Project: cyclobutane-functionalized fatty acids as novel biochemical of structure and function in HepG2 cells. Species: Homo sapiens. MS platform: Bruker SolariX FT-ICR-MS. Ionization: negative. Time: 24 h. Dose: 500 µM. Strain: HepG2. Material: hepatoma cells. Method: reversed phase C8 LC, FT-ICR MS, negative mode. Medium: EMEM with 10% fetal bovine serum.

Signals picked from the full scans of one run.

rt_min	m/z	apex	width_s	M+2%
25.02	700.476	1.7e5	13	-
25.04	599.489	2.4e5	13	-
25.05	887.539	1.8e7	10	16
25.05	295.867	1.1e6	6	-
25.05	1653.010	2.7e5	13	56
25.05	1776.008	2.7e5	7	86
25.05	443.793	2.6e5	9	-
25.05	955.523	1.7e5	10	-
25.07	582.499	1.9e6	13	8
25.07	246.178	4.4e5	6	-
25.07	1699.006	2.2e5	6	67
25.08	1591.048	1.5e5	9	-
25.10	1626.996	3.3e5	10	60
25.11	254.850	3.6e5	5	-
25.13	810.507	4.7e6	18	13
25.13	827.541	7.8e5	71	-
25.13	270.187	2.7e5	14	-
25.16	875.540	6.2e5	11	22
25.16	950.612	4.3e5	12	-
25.16	661.490	1.7e5	11	-
25.17	254.850	6.8e5	4	-
25.19	901.554	4.3e5	13	-
25.19	828.543	2.7e5	61	-
25.19	1549.962	2.1e5	13	-
25.19	813.516	1.9e5	16	-
25.19	1499.947	1.5e5	7	-
25.20	1441.000	2.5e5	12	-
25.20	369.261	2.3e5	14	-
25.20	608.514	1.6e5	13	-
25.22	738.490	1.6e7	14	11
25.22	246.178	1.0e6	13	-
25.22	1575.967	2.3e5	14	-
25.22	369.249	1.6e5	12	-
25.23	863.540	1.2e6	12	18
25.23	1477.949	5.4e5	10	-
25.25	1503.958	1.1e6	9	49
25.26	382.269	3.7e5	7	-
25.26	764.441	1.7e5	11	-
25.28	254.851	1.5e6	4	-
25.28	788.568	2.0e5	9	-
25.28	1546.010	1.9e5	13	-
25.29	764.504	2.6e7	13	12
25.29	1529.978	1.3e6	9	58
25.29	382.256	2.3e5	11	-
25.29	1551.975	1.8e5	31	-
25.29	1655.027	1.6e5	13	-
25.31	760.494	2.2e6	23	9
25.31	254.850	1.6e6	7	-
25.31	1467.021	3.7e5	13	-
25.31	1525.968	3.5e5	12	-
25.31	687.505	2.5e5	13	-
25.31	746.494	2.2e5	13	-
25.31	152.912	1.7e5	13	-
25.31	1496.992	1.7e5	18	-
25.32	749.554	4.9e5	63	-
25.32	832.488	3.3e5	12	-
25.32	1524.021	2.1e5	16	-
25.34	1479.960	4.0e5	21	-
25.34	1453.951	2.5e5	13	-
25.37	1468.023	3.6e5	14	-
25.37	611.477	3.4e5	15	-
25.37	760.512	1.6e5	22	-
25.38	238.177	4.2e5	5	-
25.38	1480.966	3.7e5	20	-
25.38	1552.981	1.6e5	29	-
25.38	806.557	1.5e5	10	-
25.41	747.564	3.3e5	70	-
25.41	724.313	3.1e5	9	-
25.41	1454.956	3.0e5	14	-
25.41	747.521	1.8e5	4	-
25.43	688.477	3.5e6	13	9
25.43	1066.634	1.0e6	9	21
25.43	637.492	5.0e5	17	-
25.43	857.586	2.1e5	74	-
25.43	229.505	2.0e5	12	-
25.46	786.509	1.9e6	26	9
25.46	748.551	1.8e6	74	-
25.46	915.569	5.8e5	16	20
25.46	1445.981	1.8e5	16	-
25.46	782.475	1.5e5	14	-
25.47	1040.619	6.0e5	8	-
25.47	717.500	2.9e5	14	-
25.47	1403.942	2.4e5	12	37
25.47	1495.987	1.6e5	23	-
25.49	1417.007	2.4e5	15	-
25.49	688.463	2.3e5	7	-
25.49	1605.006	2.2e5	10	-
25.50	836.521	1.2e6	19	-
25.50	1501.965	1.9e5	12	-
25.52	714.491	1.5e7	15	12
25.52	889.555	4.4e6	15	15
25.52	238.177	9.5e5	13	-
25.52	1429.951	5.3e5	11	44
25.52	296.539	2.7e5	13	-
25.52	357.261	2.3e5	14	-
25.53	726.491	4.6e5	11	-
25.53	775.530	3.7e5	11	-
25.53	687.481	2.8e5	12	-
25.53	1522.009	1.7e5	32	-
25.55	715.510	4.6e5	13	-
25.55	714.458	2.7e5	14	-
25.55	824.522	2.2e5	22	-
25.55	1631.025	1.9e5	7	-
25.55	748.533	1.6e5	39	-
25.56	838.526	2.2e5	17	-
25.58	246.850	8.3e5	5	-
25.58	1455.968	6.6e5	13	39
25.58	1446.986	1.8e5	17	-
25.59	1277.756	2.8e5	12	-
25.59	1527.981	2.4e5	14	-
25.59	1467.971	2.0e5	7	-
25.59	1523.011	1.6e5	21	-
25.61	747.547	4.2e6	79	-
25.61	752.505	1.4e6	16	12
25.61	1251.740	2.6e5	8	-
25.61	663.506	1.9e5	15	-
25.62	1443.018	3.2e5	15	-
25.63	1529.992	1.7e5	9	-
25.65	740.505	1.7e7	16	11
25.65	246.850	1.0e6	11	-
25.65	370.269	2.6e5	16	-
25.65	1024.625	2.4e5	9	-
25.66	1481.976	5.6e5	10	42
25.66	1531.994	2.6e5	23	-
25.66	1553.991	2.1e5	13	-
25.66	808.490	1.9e5	20	-
25.72	812.523	2.3e6	37	-
25.72	722.496	3.9e5	14	-
25.72	249.198	2.4e5	49	-
25.74	1532.997	2.0e5	22	-
25.75	778.516	3.3e5	15	-
25.75	1055.639	1.5e5	9	-
25.78	856.583	3.7e5	107	-
25.80	790.519	3.3e6	21	-
25.80	748.510	5.3e5	13	-
25.80	255.522	4.1e5	8	-
25.80	1054.634	2.5e5	10	-
25.80	740.467	1.6e5	17	-
25.81	748.533	1.5e5	15	-
25.83	610.530	5.5e5	9	-
25.83	816.532	4.6e5	14	-
25.83	689.521	3.3e5	14	-
25.83	790.500	2.5e5	21	-
25.83	790.538	2.2e5	20	-
25.83	1558.999	2.0e5	10	-
25.84	792.524	4.0e5	24	-
25.84	774.509	2.4e5	30	-
25.84	263.523	2.0e5	21	-
25.86	747.531	3.1e5	29	-
25.86	888.550	1.7e5	18	-
25.87	978.641	9.3e5	9	22
25.87	647.452	2.5e5	22	-
25.89	1004.655	5.0e5	14	34
25.90	838.537	7.4e5	20	-
25.92	255.522	5.9e5	7	-
25.92	673.467	3.1e5	35	-
25.92	636.544	2.7e5	10	-
25.92	690.524	1.6e5	17	-
25.93	702.492	4.2e5	15	-
25.93	807.574	1.6e5	30	-
25.95	1030.669	2.5e5	10	-
25.98	666.525	3.9e5	16	-
26.01	728.506	1.4e6	15	-
26.01	639.507	1.3e6	13	-
26.01	816.598	4.0e5	8	-
26.01	1471.996	3.9e5	19	-
26.01	613.493	2.4e5	16	-
26.01	842.612	1.6e5	16	-
26.01	1480.038	1.6e5	16	-
26.02	255.522	1.5e6	10	-
26.02	835.507	2.5e5	28	-
26.02	740.471	1.8e5	12	-
26.02	917.584	1.7e5	10	-
26.04	1068.649	5.8e5	8	-
26.05	1507.990	7.0e5	12	-
26.05	752.343	4.4e5	10	-
26.05	258.858	3.5e5	22	-
26.05	641.514	1.7e5	18	-
26.05	1471.041	1.7e5	29	-
26.05	741.483	1.6e5	8	-
26.07	962.647	2.7e5	12	-
26.07	730.513	2.1e5	15	-
26.08	665.522	6.9e5	17	-
26.08	1581.001	1.6e5	21	-
26.08	1496.993	1.6e5	10	-
26.10	255.857	8.3e5	16	-
26.10	878.566	2.0e5	74	-
26.10	988.661	1.9e5	11	-
26.11	609.546	2.1e5	12	-
26.14	834.503	4.7e5	22	-
26.19	1526.035	4.3e5	17	-
26.19	1560.017	2.6e5	12	-
26.19	766.586	1.7e5	21	-
26.19	767.570	1.7e5	13	-
26.19	1562.021	1.7e5	13	-
26.20	1469.036	3.6e5	19	-
26.20	1534.941	1.7e5	10	-
26.20	800.604	1.6e5	10	-
26.22	1534.009	1.9e6	16	52
26.22	1018.670	3.1e5	8	-
